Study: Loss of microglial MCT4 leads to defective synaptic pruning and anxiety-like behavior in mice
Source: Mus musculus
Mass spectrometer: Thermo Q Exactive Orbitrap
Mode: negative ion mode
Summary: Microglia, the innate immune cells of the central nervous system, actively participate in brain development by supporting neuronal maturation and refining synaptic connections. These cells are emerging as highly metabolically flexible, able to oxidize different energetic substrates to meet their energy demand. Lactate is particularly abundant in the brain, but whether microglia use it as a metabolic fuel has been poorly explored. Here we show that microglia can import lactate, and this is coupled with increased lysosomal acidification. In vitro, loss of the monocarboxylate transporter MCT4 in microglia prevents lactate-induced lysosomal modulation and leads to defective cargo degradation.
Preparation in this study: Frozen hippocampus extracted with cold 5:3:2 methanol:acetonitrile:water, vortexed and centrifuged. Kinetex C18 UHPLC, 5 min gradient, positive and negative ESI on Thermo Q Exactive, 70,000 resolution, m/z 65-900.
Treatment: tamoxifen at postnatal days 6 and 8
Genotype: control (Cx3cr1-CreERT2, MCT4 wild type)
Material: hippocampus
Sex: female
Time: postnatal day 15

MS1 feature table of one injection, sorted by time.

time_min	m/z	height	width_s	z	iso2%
3.99	121.050	6.0e3	5	-	-
3.99	216.861	5.8e3	9	-	-
3.99	136.039	3.8e3	3	-	-
4.00	125.899	8.6e3	5	-	-
4.00	216.864	6.2e3	9	-	-
4.00	134.016	5.1e3	5	-	-
4.00	273.966	7.4e4	18	-	-
4.00	119.060	1.0e4	24	-	-
4.00	354.880	5.7e3	9	-	-
4.00	100.924	5.1e3	6	-	-
4.00	143.914	4.5e3	4	-	-
4.01	147.048	5.5e3	29	-	-
4.01	271.971	5.0e3	10	-	-
4.01	200.850	4.1e3	4	-	-
4.01	137.023	4.0e3	19	-	-
4.02	228.063	4.6e3	9	-	-
4.03	354.061	4.7e3	6	-	-
4.04	156.958	9.6e3	17	-	-
4.04	353.882	5.5e3	9	-	-
4.04	350.883	5.2e3	9	-	-
4.05	274.966	8.0e3	12	-	-
4.05	85.006	4.4e3	13	-	-
4.05	156.065	3.8e3	11	-	-
4.05	244.939	2.4e4	19	-	-
4.05	356.881	7.9e3	12	-	-
4.05	158.949	7.3e3	25	-	-
4.05	292.890	6.0e3	12	-	-
4.05	119.923	5.7e3	10	-	-
4.05	151.039	4.3e3	8	-	-
4.07	399.762	6.5e3	10	-	-
4.09	343.798	8.1e3	9	-	-
4.09	337.796	7.4e4	12	-	-
4.09	339.796	5.8e4	12	-	-
4.09	341.795	2.1e4	10	-	-
4.09	402.764	4.7e3	6	-	-
4.09	139.039	3.3e3	3	-	-
4.10	398.761	9.1e3	8	-	-
4.10	78.965	3.6e3	6	-	-
4.11	144.055	7.3e3	33	-	-
4.11	171.066	6.3e3	23	-	-
4.11	294.885	4.2e3	4	-	-
4.12	338.794	8.4e4	11	-	-
4.12	342.798	4.7e4	12	-	-
4.12	397.762	1.0e4	5	-	-
4.12	146.071	6.6e3	23	-	-
4.12	194.917	4.3e3	8	-	-
4.13	334.797	7.3e4	12	1	59
4.13	82.039	6.1e4	56	-	-
4.13	400.762	1.4e4	8	-	-
4.13	194.895	1.4e4	14	-	-
4.13	194.897	1.2e4	9	-	-
4.13	396.761	6.6e3	7	-	-
4.13	394.764	6.5e3	5	-	-
4.13	290.894	6.0e3	8	-	-
4.13	197.909	4.9e3	6	-	-
4.13	100.967	4.2e3	9	-	-
4.13	319.918	3.9e3	5	-	-
4.13	125.023	3.9e3	5	-	-
4.13	116.958	3.4e3	6	-	-
4.13	144.110	3.4e3	12	-	-
4.13	175.953	3.1e3	3	-	-
4.14	68.013	8.1e4	4	-	-
4.14	107.035	2.0e4	20	-	-
4.14	237.915	4.2e3	4	-	-
4.14	142.989	3.8e3	5	-	-
4.15	210.930	6.0e3	8	-	-
4.15	233.924	3.9e3	7	-	-
4.15	155.007	3.7e3	7	-	-
4.15	237.949	3.4e3	2	-	-
4.15	188.887	3.4e3	5	-	-
4.16	157.051	7.5e3	26	-	-
4.16	187.888	4.5e3	6	-	-
4.16	235.953	5.3e3	3	-	-
4.16	134.071	5.2e3	29	-	-
4.16	234.975	4.6e3	13	-	-
4.17	273.883	3.3e4	24	-	-
4.17	350.860	1.9e4	21	1	-
4.17	270.888	9.0e3	15	-	-
4.17	147.066	7.2e3	14	-	-
4.17	318.847	4.0e3	4	-	-
4.17	145.086	4.0e3	5	-	-
4.18	132.055	2.8e4	29	-	-
4.18	107.043	1.8e4	28	-	-
4.18	196.022	7.6e3	20	-	-
4.18	274.906	5.9e3	15	-	-
4.18	189.077	5.0e3	30	-	-
4.18	300.912	4.8e3	18	-	-
4.18	222.014	4.6e3	6	-	-
4.18	80.024	4.3e3	10	-	-
4.18	149.059	4.1e3	7	-	-
4.18	80.010	3.3e3	3	-	-
4.19	178.902	1.5e4	11	-	-
4.19	259.853	6.9e3	20	-	-
4.19	159.066	6.8e3	22	-	-
4.19	314.927	5.4e3	22	-	-
4.19	262.927	5.2e3	10	-	-
4.19	192.077	4.2e3	6	-	-
4.20	178.972	4.1e4	10	-	-
4.20	254.961	3.8e4	20	-	-
4.20	181.008	3.0e4	9	-	-
4.20	156.920	2.9e4	18	-	-
4.20	198.965	2.1e4	9	-	-
4.20	178.978	1.5e4	10	-	-
4.20	136.961	1.4e4	16	-	-
4.20	164.963	1.2e4	14	-	-
4.20	220.913	9.9e3	7	-	-
4.20	270.942	9.6e3	6	-	-
4.20	158.943	7.7e3	8	-	-
4.20	177.982	7.0e3	17	-	-
4.20	116.024	6.7e3	10	-	-
4.20	246.960	6.2e3	5	-	-
4.20	260.975	5.5e3	9	-	-
4.20	276.942	4.9e3	17	-	-
4.20	286.973	4.4e3	5	-	-
4.20	256.926	4.4e3	5	-	-
4.20	94.039	3.6e3	9	-	-
4.20	157.920	3.5e3	8	-	-
4.21	166.993	5.1e4	7	-	-
4.21	164.956	3.9e4	10	-	-
4.21	184.949	2.8e4	9	-	-
4.21	232.965	2.7e4	5	-	-
4.21	188.938	2.4e4	9	-	-
4.21	209.003	1.9e4	5	-	-
4.21	228.931	1.8e4	7	-	-
4.21	118.950	1.6e4	10	-	-
4.21	246.981	1.4e4	6	-	-
4.21	223.019	1.4e4	5	-	-
4.21	194.988	1.4e4	8	-	-
4.21	122.966	1.3e4	11	-	-
4.21	200.944	1.3e4	17	-	-
4.21	128.979	1.0e4	12	-	-
4.21	206.897	9.8e3	7	-	-
4.21	138.909	9.7e3	11	-	-
4.21	184.874	9.6e3	17	-	-
4.21	121.050	9.6e3	19	-	-
4.21	150.961	8.4e3	5	-	-
4.21	182.874	8.1e3	18	-	-
4.21	180.972	7.8e3	4	-	-
4.21	116.971	7.7e3	10	-	-
4.21	369.021	7.3e3	12	-	-
4.21	136.968	7.2e3	34	-	-
4.21	278.931	6.9e3	11	-	-
4.21	175.061	6.9e3	17	-	-
4.21	164.977	6.3e3	10	-	-
4.21	276.991	6.2e3	4	-	-
4.21	181.875	6.1e3	13	-	-
4.21	236.921	6.0e3	12	-	-
4.21	224.915	5.9e3	4	-	-
4.21	272.958	5.8e3	4	-	-
4.21	186.938	5.7e3	13	-	-
4.21	178.876	5.6e3	14	-	-
4.21	179.056	5.5e3	25	-	-
4.21	154.011	5.2e3	20	-	-
4.21	187.061	4.8e3	5	-	-
4.21	198.931	4.8e3	11	-	-
4.21	258.986	4.7e3	7	-	-
4.21	248.996	4.6e3	4	-	-
4.21	138.997	4.5e3	12	-	-
4.21	261.853	4.2e3	13	-	-
4.21	220.965	4.2e3	3	-	-
4.21	234.932	4.2e3	12	-	-
4.21	262.976	4.0e3	4	-	-
4.21	222.926	3.5e3	5	-	-
4.21	300.952	3.5e3	4	-	-
4.21	230.880	3.4e3	3	-	-
4.21	93.044	3.4e3	13	-	-
4.22	74.023	6.2e4	30	-	-
4.22	152.977	4.2e4	8	-	-
4.22	204.970	3.3e4	8	-	-
4.22	156.954	2.9e4	17	-	-
4.22	218.949	2.8e4	6	-	-
4.22	214.939	1.9e4	18	-	-
4.22	182.988	1.6e4	17	-	-
4.22	142.995	1.3e4	11	-	-
4.22	200.954	1.1e4	7	-	-
4.22	144.922	1.1e4	14	-	-
4.22	131.035	8.6e3	19	-	-
4.22	244.971	8.0e3	7	-	-
4.22	166.956	7.9e3	8	-	-
4.22	230.955	6.2e3	8	-	-
4.22	234.981	5.8e3	5	-	-
4.22	200.910	5.7e3	21	-	-
4.22	184.915	5.4e3	8	-	-
4.22	322.873	5.1e3	7	-	-
4.22	258.942	5.1e3	2	-	-
4.22	244.874	4.9e3	12	-	-
4.22	207.998	4.5e3	5	-	-
4.22	180.951	4.4e3	11	-	-
4.22	195.938	4.1e3	7	-	-
4.22	268.942	3.7e3	5	-	-
4.22	190.954	3.3e4	6	-	-
4.22	102.955	9.5e3	10	-	-
4.22	116.924	8.3e3	6	-	-
4.22	152.938	7.9e3	10	-	-
4.22	190.887	5.8e3	31	-	-
4.22	180.925	5.5e3	8	-	-
4.22	264.916	5.3e3	3	-	-
4.22	322.948	4.5e3	4	-	-
4.22	180.874	4.1e3	4	-	-
4.22	183.875	3.8e3	5	-	-
4.23	82.028	9.3e4	25	-	-
4.23	99.018	6.4e4	11	-	-
4.23	196.928	1.3e4	19	-	-
4.23	262.852	1.2e4	22	-	-
4.23	146.965	1.1e4	9	-	-
4.23	168.972	8.4e3	11	-	-
4.23	260.852	7.6e3	18	-	-
4.23	128.958	7.1e3	20	-	-
4.23	173.045	4.7e3	7	-	-
4.23	255.960	4.7e3	14	-	-
4.23	191.056	4.3e3	5	-	-
4.23	145.061	3.5e3	2	-	-
4.23	116.959	3.4e3	6	-	-
4.23	174.933	3.4e3	8	-	-
4.23	112.980	3.3e3	4	-	-
4.24	242.941	3.8e3	7	-	-
4.24	206.949	3.7e3	5	-	-
4.24	188.887	3.5e3	10	-	-
4.25	135.030	9.4e3	6	-	-
4.25	264.854	4.2e3	24	-	-
4.25	323.028	3.7e3	7	-	-
4.27	151.039	4.0e3	13	-	-
4.27	96.044	3.8e3	11	-	-
4.27	186.876	3.6e3	14	-	-
4.28	256.854	6.5e3	18	-	-
4.28	107.024	4.6e4	35	-	-
4.28	162.887	9.3e3	6	-	-
4.28	134.895	5.8e3	14	-	-
4.28	184.889	3.9e3	18	-	-
4.28	176.928	3.2e3	8	-	-
4.29	334.797	4.3e3	29	-	-
4.29	145.889	3.7e3	15	-	-
4.29	187.071	3.0e3	4	-	-
4.30	97.028	3.4e3	6	-	-
4.30	153.021	3.2e3	7	-	-
4.31	256.957	5.3e3	11	-	-
4.31	254.906	4.4e3	11	-	-
4.31	183.875	3.7e3	10	-	-
4.31	342.797	3.3e3	5	-	-
4.31	336.795	3.2e3	6	-	-
4.32	100.998	5.5e4	4	-	-
4.32	135.030	1.2e4	17	-	-
4.32	177.040	4.9e3	21	-	-
4.32	353.856	3.2e3	9	-	-
4.33	136.039	4.1e3	34	-	-
4.33	168.041	3.0e3	7	-	-
4.34	161.889	1.0e4	5	-	-
4.35	95.023	5.3e4	38	1	-
4.36	318.847	4.5e3	26	-	-
4.36	171.076	4.0e3	29	-	-
4.36	194.946	3.8e3	10	-	-
4.37	162.887	1.1e4	6	-	-
4.37	145.061	5.0e3	7	-	-
4.38	128.070	3.7e3	16	-	-
4.38	125.023	3.3e3	7	-	-
4.38	140.977	3.3e3	5	-	-
4.38	100.022	3.1e3	3	-	-
4.39	342.797	4.3e3	13	-	-
4.39	351.860	3.7e3	18	-	-
4.39	187.888	3.6e3	16	-	-
4.39	167.982	3.0e3	4	-	-
4.40	182.056	4.4e3	33	-	-
4.41	98.023	1.0e5	15	-	-
4.41	161.889	8.9e3	7	-	-
4.41	250.866	4.7e3	19	-	-
4.41	184.072	3.5e3	9	-	-
4.42	162.887	8.3e3	10	-	-
4.42	272.860	6.4e3	18	-	-
4.42	256.865	6.3e3	16	-	-
4.42	274.906	5.0e3	7	-	-
4.42	242.941	4.1e3	3	-	-
4.42	149.034	3.7e3	16	-	-
4.42	116.078	2.9e3	4	-	-
4.43	187.071	3.4e3	6	-	-
4.43	210.900	3.2e3	6	-	-
4.44	191.056	3.4e3	9	-	-
4.45	116.923	7.7e3	10	-	-
4.45	194.897	6.1e3	19	-	-
4.45	286.912	3.4e3	8	-	-
4.45	142.977	3.1e3	4	-	-
4.47	115.002	5.0e3	8	-	-
4.47	84.989	1.1e5	9	-	-
4.47	95.979	9.8e4	33	-	-
4.47	141.984	1.1e4	45	-	-
4.47	336.795	3.9e3	6	-	-
4.47	87.026	3.2e3	15	-	-
4.47	369.021	3.0e3	5	-	-
4.48	162.018	3.3e3	6	-	-
4.50	129.018	3.9e3	5	-	-
4.50	177.902	3.8e3	13	-	-
4.50	270.859	3.7e3	17	-	-
4.51	86.023	9.6e4	36	-	-
4.51	103.013	7.6e4	16	-	-
4.51	100.022	3.4e3	13	-	-
4.51	132.019	3.0e3	7	-	-
4.52	254.864	4.5e3	26	-	-
4.53	311.013	2.9e3	6	-	-
4.54	266.862	3.2e3	15	-	-
4.54	91.029	8.8e4	4	-	-
4.54	253.866	5.1e3	25	-	-
4.54	133.922	3.9e3	11	-	-
4.54	212.988	3.5e3	7	-	-
4.54	123.044	3.1e3	5	-	-
4.55	99.990	1.0e4	6	-	-
4.55	80.000	5.4e3	28	-	-
4.55	136.014	4.0e3	5	-	-
4.55	142.024	3.0e3	10	-	-
4.56	161.912	3.5e3	10	-	-
4.57	161.889	7.0e3	13	-	-
4.57	151.039	3.9e3	16	-	-
4.57	134.895	3.7e3	8	-	-
4.57	125.059	3.7e3	21	-	-
4.57	213.149	3.0e3	6	-	-
4.58	98.023	9.5e4	5	-	-
4.58	162.887	6.6e3	10	-	-
4.58	129.018	3.9e3	5	-	-
4.58	83.026	3.7e3	2	-	-
4.58	139.013	3.5e3	21	-	-
4.58	167.045	3.0e3	5	-	-
4.58	165.040	2.9e3	5	-	-
4.59	233.924	4.1e3	20	-	-
4.59	116.923	9.2e3	18	-	-
4.59	115.002	6.4e3	3	-	-
4.59	100.932	3.5e3	7	-	-
4.60	195.938	3.6e3	13	-	-
4.61	83.026	3.6e3	3	-	-
4.62	115.050	1.1e5	8	-	-
4.62	118.031	3.8e3	12	-	-
4.62	96.044	3.3e3	11	-	-
4.63	98.023	9.6e4	5	-	-
4.63	103.013	8.1e4	8	-	-
4.63	89.013	3.6e3	9	-	-
4.63	144.029	2.9e3	4	-	-
4.64	84.989	9.5e4	6	-	-
4.64	91.029	7.9e4	9	-	-
4.64	114.037	3.2e3	10	-	-
4.66	100.998	4.8e4	7	-	-
4.67	184.072	3.5e3	11	-	-
4.68	192.077	3.0e3	8	-	-
4.69	250.867	3.0e3	7	-	-
4.71	78.965	3.9e3	31	-	-
4.72	256.957	3.7e3	12	-	-
4.72	317.922	3.5e3	5	-	-
4.72	95.983	3.2e3	13	-	-
4.72	161.889	4.0e3	5	-	-
4.74	190.887	4.0e3	5	-	-
4.74	146.071	3.9e3	21	-	-
4.75	98.023	1.0e5	11	-	-
4.75	142.989	3.3e3	3	-	-
4.77	161.889	3.2e3	7	-	-
4.78	116.923	6.8e3	16	-	-
4.79	136.014	3.2e3	19	-	-
4.81	84.989	1.0e5	16	-	-
4.81	91.029	8.0e4	3	-	-
4.81	92.024	7.2e4	5	-	-
4.81	189.077	3.8e3	15	-	-
4.81	194.056	3.0e3	8	-	-
4.82	89.013	3.1e3	11	-	-
4.83	168.040	4.1e3	6	-	-
4.83	167.045	3.4e3	9	-	-
4.83	83.026	3.9e3	6	-	-
4.84	183.076	3.3e3	11	-	-
4.85	159.040	3.7e3	26	-	-
4.88	100.998	5.2e4	4	-	-
4.88	99.990	1.0e4	7	-	-
4.89	114.055	3.3e3	14	-	-
4.90	86.023	9.6e4	16	-	-
4.90	92.024	7.2e4	6	-	-
4.91	142.024	3.7e3	6	-	-
4.91	123.030	3.1e3	20	-	-
4.93	354.852	3.0e3	4	-	-
4.94	117.927	9.2e4	4	-	-
4.99	113.034	6.0e4	51	-	-
